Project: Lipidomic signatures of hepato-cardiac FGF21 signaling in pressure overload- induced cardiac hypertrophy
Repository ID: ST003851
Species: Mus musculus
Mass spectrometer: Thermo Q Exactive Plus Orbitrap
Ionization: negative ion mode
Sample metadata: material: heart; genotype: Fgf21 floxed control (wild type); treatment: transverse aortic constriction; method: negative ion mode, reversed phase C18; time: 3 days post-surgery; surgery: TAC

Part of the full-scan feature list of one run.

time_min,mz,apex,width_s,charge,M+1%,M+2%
7.84,553.032,6.5e4,6,-,-,-
7.84,541.050,6.1e4,4,-,-,-
7.85,463.023,8.2e4,26,-,-,-
7.86,1462.027,2.3e5,7,1,95,47
7.86,568.495,1.1e5,7,-,-,-
7.87,325.185,1.5e5,44,-,-,-
7.87,799.550,1.0e5,7,-,-,-
7.87,623.054,8.8e4,3,-,-,-
7.87,555.029,8.3e4,12,-,-,-
7.87,747.180,7.9e4,7,-,-,-
7.87,653.045,6.4e4,30,-,-,-
7.89,814.501,2.5e5,13,-,-,-
7.89,717.518,1.2e5,11,-,-,-
7.89,886.406,1.2e5,8,-,-,-
7.89,339.200,9.1e4,45,-,-,-
7.89,377.007,6.3e4,12,-,-,-
7.90,892.405,1.8e5,9,1,47,51
7.90,891.406,1.2e5,6,-,-,-
7.90,889.405,1.2e5,9,-,-,-
7.90,745.846,1.2e5,8,-,-,-
7.90,813.575,9.8e4,9,-,-,-
7.90,187.941,9.5e4,17,-,-,-
7.90,661.031,9.4e4,10,-,-,-
7.90,687.048,7.1e4,5,-,-,-
7.90,161.893,7.0e4,9,-,-,-
7.90,659.036,7.0e4,19,-,-,-
7.90,673.032,6.6e4,33,-,-,-
7.90,639.047,6.1e4,14,-,-,-
7.91,747.190,1.0e5,6,-,-,-
7.91,865.412,9.7e4,12,1,80,-
7.91,625.050,8.1e4,22,-,-,-
7.91,235.003,7.6e4,11,-,-,-
7.91,637.050,7.4e4,10,-,-,-
7.91,557.025,7.4e4,82,-,-,-
7.91,695.054,7.0e4,11,-,-,-
7.91,331.023,6.9e4,22,-,-,-
7.91,603.030,6.9e4,7,-,-,-
7.91,531.010,6.5e4,28,-,-,-
7.92,212.997,7.8e4,4,-,-,-
7.93,233.154,1.1e5,24,-,-,-
7.93,399.010,9.4e4,18,-,-,-
7.93,571.041,6.3e4,9,-,-,-
7.94,890.405,1.3e5,7,-,-,-
7.94,815.505,1.0e5,15,-,-,-
7.94,194.923,7.7e4,14,-,-,-
7.95,381.020,9.1e4,16,-,-,-
7.95,609.039,7.0e4,39,-,-,-
7.95,477.038,6.8e4,52,-,-,-
7.95,509.007,6.2e4,9,-,-,-
7.95,671.035,6.0e4,13,-,-,-
7.95,505.050,5.9e4,10,-,-,-
7.97,481.013,7.1e4,41,-,-,-
7.97,238.994,7.0e4,9,-,-,-
7.97,234.983,6.4e4,43,-,-,-
7.98,299.016,7.9e4,24,-,-,-
7.98,689.045,7.9e4,16,-,-,-
7.98,811.534,6.7e4,12,-,-,-
7.98,773.045,6.4e4,5,-,-,-
7.98,607.042,6.1e4,37,-,-,-
7.99,904.608,9.8e4,11,-,-,-
7.99,281.006,7.8e4,13,-,-,-
7.99,607.023,7.1e4,11,-,-,-
7.99,169.086,7.1e4,66,-,-,-
7.99,427.041,6.8e4,7,-,-,-
7.99,245.004,6.8e4,11,-,-,-
7.99,609.020,6.7e4,10,-,-,-
7.99,885.414,6.4e4,4,-,-,-
7.99,252.990,6.2e4,45,-,-,-
7.99,605.026,6.1e4,22,-,-,-
7.99,565.012,6.1e4,8,-,-,-
7.99,1488.044,5.9e4,6,1,121,-
8.00,159.978,1.8e5,43,-,-,-
8.00,839.591,8.0e4,15,-,-,-
8.00,417.018,7.3e4,13,-,-,-
8.00,365.005,6.2e4,5,-,-,-
8.00,585.019,6.2e4,5,-,-,-
8.00,573.037,6.2e4,39,-,-,-
8.00,697.050,6.2e4,5,-,-,-
8.00,639.029,6.1e4,18,-,-,-
8.02,268.986,9.3e4,89,-,-,-
8.02,264.991,7.5e4,77,-,-,-
8.02,425.026,7.4e4,15,-,-,-
8.02,597.019,7.0e4,9,-,-,-
8.02,675.047,6.8e4,39,-,-,-
8.02,641.045,6.0e4,36,-,-,-
8.03,925.454,1.9e5,6,1,65,-
8.03,220.887,1.8e5,8,-,-,-
8.03,212.997,9.1e4,19,-,-,-
8.03,629.026,7.0e4,36,-,-,-
8.03,792.547,6.9e4,4,-,-,-
8.03,493.013,6.0e4,10,-,-,-
8.03,649.033,6.0e4,17,-,-,-
8.03,499.004,5.9e4,15,-,-,-
8.05,311.169,1.4e5,42,-,-,-
8.05,185.002,7.3e4,15,-,-,-
8.05,353.005,6.6e4,18,-,-,-
8.06,222.884,1.1e5,7,-,-,-
8.06,587.036,6.4e4,9,-,-,-
8.06,201.112,6.4e4,10,-,-,-
8.06,571.041,6.3e4,21,-,-,-
